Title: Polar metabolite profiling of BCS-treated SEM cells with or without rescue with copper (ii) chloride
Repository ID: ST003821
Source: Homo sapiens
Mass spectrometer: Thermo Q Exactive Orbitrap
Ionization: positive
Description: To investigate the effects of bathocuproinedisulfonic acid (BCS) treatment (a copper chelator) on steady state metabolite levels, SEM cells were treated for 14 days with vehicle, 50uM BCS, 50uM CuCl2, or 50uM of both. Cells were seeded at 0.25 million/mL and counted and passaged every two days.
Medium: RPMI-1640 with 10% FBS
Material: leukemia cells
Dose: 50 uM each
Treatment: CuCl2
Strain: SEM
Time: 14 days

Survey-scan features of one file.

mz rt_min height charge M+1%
182.048 7.14 9.0e5 - -
124.100 7.16 1.7e7 - -
88.112 7.16 1.2e7 1 5
118.086 7.16 1.1e7 1 6
77.091 7.16 4.9e6 - -
157.061 7.16 3.5e6 1 6
72.081 7.16 1.5e6 - -
122.084 7.18 3.0e7 - -
121.081 7.18 1.3e6 - -
173.056 7.18 1.1e6 - -
116.065 7.18 9.9e5 - -
116.075 7.23 1.2e6 - -
116.067 7.23 1.1e6 - -
116.071 7.28 2.1e8 1 0
122.084 7.28 5.2e7 - -
117.074 7.28 1.2e7 1 2
70.065 7.28 4.1e6 1 7
75.075 7.28 2.4e6 - -
121.081 7.28 1.8e6 - -
149.023 7.33 3.0e6 - -
116.066 7.33 1.5e6 1 9
116.074 7.33 1.4e6 - -
241.154 7.38 8.2e5 1 14
230.186 7.45 1.9e6 1 11
123.044 7.55 1.8e6 1 8
192.108 7.58 4.1e7 - -
182.081 7.58 2.0e7 1 10
145.100 7.58 1.1e7 - -
174.085 7.58 1.0e7 - -
136.076 7.58 6.1e6 1 10
165.055 7.58 5.3e6 1 10
191.105 7.58 2.5e6 - -
156.074 7.58 2.1e6 - -
147.044 7.58 1.1e6 1 10
128.071 7.58 1.1e6 - -
119.049 7.58 9.0e5 1 9
130.068 7.60 4.3e6 - -
189.087 7.60 3.1e6 1 8
127.076 7.60 2.5e6 - -
171.076 7.60 1.4e6 1 9
170.092 7.63 2.2e6 1 8
149.023 7.65 2.8e6 - -
206.102 7.65 1.9e6 1 8
187.071 7.73 2.7e6 1 7
217.082 7.73 1.3e6 1 8
122.081 7.73 1.2e6 - -
162.112 7.78 1.1e7 1 8
146.118 7.85 6.3e6 1 8
166.053 7.98 1.3e6 - -
175.108 8.05 4.1e6 1 6
336.022 8.05 1.2e6 - -
205.191 8.05 9.3e5 - -
166.053 8.10 1.7e7 1 5
149.027 8.10 1.6e6 - -
203.066 8.12 1.8e7 1 8
185.056 8.12 7.0e6 1 8
172.067 8.12 4.6e6 - -
104.071 8.12 2.9e6 - -
167.045 8.12 2.7e6 - -
137.035 8.12 2.5e6 1 7
247.129 8.12 1.5e6 1 11
363.069 8.12 1.2e6 1 12
358.114 8.12 9.4e5 - -
155.045 8.12 9.1e5 - -
328.103 8.15 2.7e6 - -
192.050 8.17 7.9e6 1 7
171.113 8.17 3.5e6 1 8
333.059 8.17 2.4e6 1 11
269.039 8.20 4.4e6 1 6
385.127 8.20 1.3e6 1 17
247.057 8.22 1.6e7 1 7
205.068 8.22 1.4e7 1 6
298.093 8.22 3.9e6 1 8
303.049 8.22 2.4e6 - -
204.087 8.22 2.3e6 1 7
173.201 8.22 2.2e6 1 11
236.076 8.22 1.4e6 1 10
270.148 8.22 1.2e6 - -
173.021 8.22 1.1e6 - -
297.097 8.22 8.9e5 - -
212.095 8.25 6.5e7 1 7
189.037 8.25 6.9e6 1 4
202.035 8.25 1.9e6 - -
220.081 8.25 1.1e6 - -
333.081 8.25 1.1e6 - -
239.139 8.25 9.1e5 - -
148.060 8.25 8.2e5 - -
323.011 8.27 1.4e7 1 8
183.086 8.27 7.6e6 1 7
709.067 8.27 2.6e6 1 10
102.128 8.27 2.3e6 - -
319.004 8.27 2.2e6 1 12
129.055 8.27 1.6e6 - -
165.076 8.27 1.3e6 - -
499.056 8.27 1.2e6 - -
143.045 8.27 9.8e5 - -
263.000 8.27 9.3e5 - -
305.001 8.27 9.1e5 - -
337.030 8.29 2.9e7 1 14
713.062 8.29 6.2e6 1 10
258.044 8.29 5.9e6 - -
711.064 8.29 5.3e6 1 10
319.020 8.29 3.6e6 1 14
717.056 8.29 2.9e6 - -
338.049 8.29 2.6e6 - -
344.993 8.29 2.2e6 1 8
288.055 8.29 2.1e6 - -
340.046 8.29 2.0e6 - -
446.052 8.29 1.9e6 - -
218.066 8.29 1.7e6 - -
444.055 8.29 1.7e6 - -
257.048 8.29 1.5e6 - -
122.096 8.29 1.4e6 - -
719.053 8.29 1.4e6 - -
336.052 8.29 1.3e6 - -
448.049 8.29 1.2e6 - -
149.044 8.29 9.7e5 - -
501.053 8.29 9.3e5 - -
497.059 8.29 8.9e5 - -
177.043 8.29 8.7e5 - -
342.043 8.29 8.6e5 - -
298.112 8.32 2.6e6 1 11
203.055 8.32 2.1e6 1 11
210.061 8.32 1.3e6 - -
227.055 8.32 1.2e6 - -
280.102 8.32 1.2e6 1 11
200.055 8.32 1.1e6 - -
245.065 8.32 1.0e6 - -
155.034 8.32 9.8e5 - -
312.092 8.32 9.5e5 - -
278.086 8.32 9.2e5 - -
359.012 8.32 8.9e5 - -
209.044 8.32 8.6e5 - -
217.082 8.34 4.3e6 1 9
303.068 8.37 3.9e6 1 11
196.073 8.37 9.8e5 - -
74.096 8.42 1.6e6 - -
285.058 8.52 1.4e6 1 12
252.144 8.54 1.0e6 1 17
219.097 8.57 2.8e6 1 10
125.076 8.59 4.0e6 - -
293.010 8.62 8.7e5 - -
74.060 8.64 2.5e6 1 4
310.112 8.64 1.0e6 1 15
120.065 8.67 2.7e7 1 5
102.055 8.67 4.4e6 1 3
233.077 8.67 3.6e6 - -
215.066 8.67 8.5e5 - -
149.023 8.69 2.9e6 - -
363.069 8.69 2.6e6 1 12
189.037 8.69 2.3e6 - -
107.065 8.69 2.2e6 - -
78.067 8.69 1.8e6 - -
460.146 8.69 1.8e6 1 19
465.156 8.69 9.4e5 - -
379.042 8.69 8.3e5 1 12
132.066 8.72 2.1e8 1 6
86.060 8.72 5.0e6 1 4
358.114 8.72 2.3e6 1 11
114.091 8.72 1.7e6 - -
472.145 8.72 1.6e6 1 19
114.055 8.72 1.5e6 - -
144.982 8.72 1.2e6 - -
290.134 8.72 1.1e6 1 10
124.999 8.74 8.8e5 - -
94.062 8.77 1.5e6 - -
132.061 8.77 9.7e5 - -
86.060 8.79 4.0e6 - -
132.076 8.81 3.6e7 1 5
124.999 8.81 1.2e6 - -
259.108 8.81 9.5e5 - -
258.110 8.84 2.5e8 1 9
184.073 8.84 1.5e6 1 6
90.055 8.86 7.4e6 1 4
94.062 8.86 4.0e6 - -
280.091 8.86 3.8e6 1 9
336.087 8.89 2.5e6 1 11
441.161 8.91 2.9e7 1 21
129.066 8.91 1.5e6 - -
244.081 8.96 3.7e6 1 10
323.094 8.96 2.2e6 1 10
666.129 8.96 1.2e6 1 21
214.071 8.96 1.2e6 - -
148.004 8.99 1.1e6 - -
248.035 8.99 1.0e6 - -
126.022 9.01 2.1e7 1 2
170.058 9.01 9.3e6 1 5
88.112 9.01 1.0e6 - -
251.037 9.01 1.0e6 - -
228.111 9.01 8.2e5 - -
131.053 9.04 3.6e6 - -
189.196 9.09 4.0e6 1 10
101.071 9.09 2.2e6 - -
348.069 9.11 1.4e6 1 11
169.058 9.13 6.1e6 1 6
146.092 9.13 2.2e6 1 8
130.050 9.16 2.0e8 1 6
147.076 9.16 1.9e8 1 6
104.107 9.16 1.2e7 1 4
84.044 9.16 8.4e6 1 4
171.076 9.16 2.9e6 1 8
101.071 9.16 2.8e6 1 4
148.073 9.16 1.4e6 1 6
293.145 9.16 8.7e5 1 18
664.113 9.21 6.2e6 1 27
131.053 9.23 7.6e6 - -
148.080 9.23 6.6e6 - -
149.023 9.23 2.8e6 - -
116.034 9.31 1.1e6 - -
263.087 9.31 1.1e6 1 9
133.061 9.33 2.7e7 1 4
155.043 9.33 5.8e6 1 4
87.055 9.33 2.0e6 1 4
90.055 9.33 1.9e6 - -
190.071 9.41 9.4e5 - -
104.071 9.43 4.6e6 1 5
87.044 9.43 8.5e5 - -
118.086 9.46 2.9e6 1 6
361.182 9.46 9.3e5 1 16
86.060 9.46 8.5e5 - -
84.044 9.48 6.6e6 - -
333.085 9.51 5.0e6 - -
136.064 9.51 2.2e6 - -
355.067 9.51 9.6e5 1 15
131.053 9.53 7.3e6 1 9
192.024 9.53 1.0e6 - -
212.095 9.56 2.3e7 1 7
84.044 9.56 1.7e7 1 4
154.074 9.56 8.3e6 - -
170.042 9.56 2.4e6 1 7
171.076 9.56 1.6e6 1 10
76.039 9.56 1.4e6 - -
149.057 9.56 1.0e6 - -
148.060 9.58 3.1e8 1 6
130.050 9.58 1.3e8 1 5
102.055 9.58 1.3e7 1 4
106.050 9.58 2.4e6 - -
131.034 9.58 1.1e6 - -
238.045 9.58 1.1e6 - -
110.057 9.58 1.1e6 - -
216.063 9.61 3.3e6 1 6
340.026 9.63 1.5e6 - -
185.071 9.65 1.7e6 - -
222.029 9.65 1.5e6 - -
206.055 9.68 6.0e6 1 6
184.084 9.68 1.6e6 - -
395.159 9.70 2.8e6 1 18
98.984 9.70 1.0e6 - -
339.106 9.70 8.5e5 - -
184.073 9.73 6.3e8 1 6
367.137 9.73 1.3e8 1 11
427.104 9.73 9.7e6 1 14
125.000 9.73 4.2e6 1 3
389.120 9.73 2.3e6 1 12
242.126 9.73 2.0e6 - -
185.070 9.73 2.0e6 - -
102.128 9.73 1.6e6 - -
550.206 9.73 1.2e6 1 21
270.148 9.73 9.5e5 - -
98.984 9.75 8.4e5 - -
184.087 9.78 1.0e6 - -
102.128 9.83 1.5e6 1 9
88.112 9.83 1.4e6 - -
176.103 9.83 1.2e6 - -
262.050 9.85 2.0e7 1 4
159.076 9.85 1.1e6 - -
710.112 9.85 9.7e5 1 28
399.143 9.88 5.9e6 1 16
688.129 9.88 5.3e6 1 27
139.055 9.88 1.5e6 - -
134.045 9.90 2.2e6 1 6
505.069 9.98 1.0e8 1 22
508.072 9.98 1.2e7 1 17
306.075 9.98 4.9e6 1 9
173.021 9.98 2.6e6 - -
114.091 9.98 1.7e6 - -
98.984 9.98 1.2e6 - -
475.094 10.00 1.8e6 1 26
527.051 10.02 2.4e6 1 19
130.050 10.07 4.1e6 - -
205.082 10.10 9.3e5 1 9
166.071 10.12 2.6e7 1 6
144.982 10.15 1.9e6 1 6
210.061 10.15 1.2e6 1 7
245.113 10.15 9.1e5 1 10
192.050 10.15 9.0e5 - -
233.027 10.15 8.9e5 - -
428.035 10.20 3.2e6 1 10
131.118 10.20 3.0e6 1 6
114.091 10.20 2.0e6 - -
138.055 10.20 1.3e6 - -
608.088 10.25 5.8e6 1 20
204.087 10.25 3.2e6 1 8
630.067 10.25 1.2e6 1 21
189.196 10.27 4.3e6 1 11
149.023 10.27 2.7e6 - -
102.128 10.27 2.2e6 - -
340.026 10.27 2.1e6 1 12
88.112 10.32 3.4e6 - -
249.045 10.37 2.4e6 - -
134.118 10.40 8.8e5 1 8
149.023 10.42 2.6e6 - -
263.124 10.55 1.5e6 1 11
128.143 10.60 1.4e6 1 9
335.073 10.65 1.0e6 1 12
203.053 10.67 7.2e6 1 6
244.079 10.67 1.3e6 1 8
234.077 10.67 1.1e6 1 8
149.023 10.75 2.5e6 - -
149.023 10.87 2.6e6 - -
231.011 11.02 1.7e6 1 7
149.023 11.05 2.6e6 - -
405.008 11.12 2.5e6 1 11
291.129 11.12 1.8e6 1 10
584.087 11.12 1.6e6 1 21
508.002 11.15 1.8e7 1 11
212.095 11.15 1.6e7 1 7
149.023 11.15 2.6e6 - -
529.971 11.17 4.8e6 1 25
570.996 11.17 1.7e6 1 25
136.062 11.25 2.3e6 1 6
177.051 11.30 1.5e6 1 5
134.045 11.30 1.4e6 1 5
199.033 11.32 1.1e6 1 6
165.088 11.40 2.2e6 - -
277.102 11.45 1.3e6 1 10
305.097 11.50 1.5e6 1 11
327.079 11.50 1.3e6 1 11
165.088 11.58 3.0e6 - -
242.642 11.58 1.6e6 2 21
156.077 11.65 1.2e6 - -
136.062 11.68 1.6e6 - -
149.023 11.75 2.6e6 - -
146.980 11.88 8.4e5 - -
619.162 11.90 1.0e6 1 20
156.077 11.93 1.3e6 - -
165.088 11.98 3.9e6 - -
149.023 12.11 2.5e6 - -
484.975 12.18 2.7e6 1 11
502.002 12.18 1.8e6 1 10
215.016 12.28 1.1e6 1 8
149.023 12.31 2.6e6 - -
165.088 12.49 7.2e6 - -
483.991 12.49 1.5e6 1 10
156.077 12.51 2.6e6 1 7
118.079 12.51 9.6e5 - -
188.176 12.74 1.3e6 - -
165.088 12.76 6.6e6 - -
133.097 12.84 1.3e6 - -
149.023 12.89 2.5e6 - -
523.998 13.15 1.5e6 1 11
149.023 13.17 2.6e6 - -
161.128 13.17 1.1e6 - -
165.088 13.50 6.9e6 - -
149.023 13.60 2.6e6 - -
173.201 13.83 1.6e6 - -
149.023 13.88 2.8e6 - -
344.057 13.91 1.3e7 1 12
360.032 13.91 2.4e6 1 13
665.126 13.91 1.8e6 1 27
304.065 13.91 1.4e6 1 13
322.076 13.93 1.4e7 1 13
367.133 13.93 9.2e5 1 20
147.113 13.96 2.0e6 1 7
130.086 13.96 1.4e6 1 7
155.127 13.98 9.4e6 - -
137.103 13.98 4.8e6 - -
149.023 13.98 2.6e6 - -
149.023 14.36 2.7e6 - -
158.092 14.46 8.3e5 1 7
175.119 14.49 7.4e7 1 7
176.116 14.49 1.0e6 1 7
185.127 14.56 3.4e7 1 0
184.124 14.56 1.6e6 - -
149.023 14.64 2.6e6 - -
165.088 15.27 3.4e6 - -
149.023 15.30 2.6e6 - -
149.023 15.43 2.6e6 - -
149.023 15.68 2.6e6 - -
165.088 15.71 3.3e6 - -
149.023 15.83 2.8e6 - -
88.076 16.19 1.3e6 1 5
212.095 16.21 1.2e7 1 7
149.023 16.37 2.8e6 - -
149.023 16.52 2.7e6 - -
165.088 16.52 1.9e6 - -
149.023 16.65 2.6e6 - -
149.023 16.77 2.4e6 - -
149.023 17.82 2.4e6 - -
128.954 18.00 1.5e6 - -
135.102 18.21 8.8e5 - -
168.946 18.23 1.2e6 - -
149.023 18.33 2.6e6 - -
128.947 18.41 1.6e6 - -
486.864 18.50 5.9e6 - -
614.806 18.50 4.2e6 - -
906.771 18.50 2.3e6 1 14
696.814 18.50 1.6e6 1 14
612.833 18.50 1.5e6 1 14
601.846 18.50 1.4e6 1 13
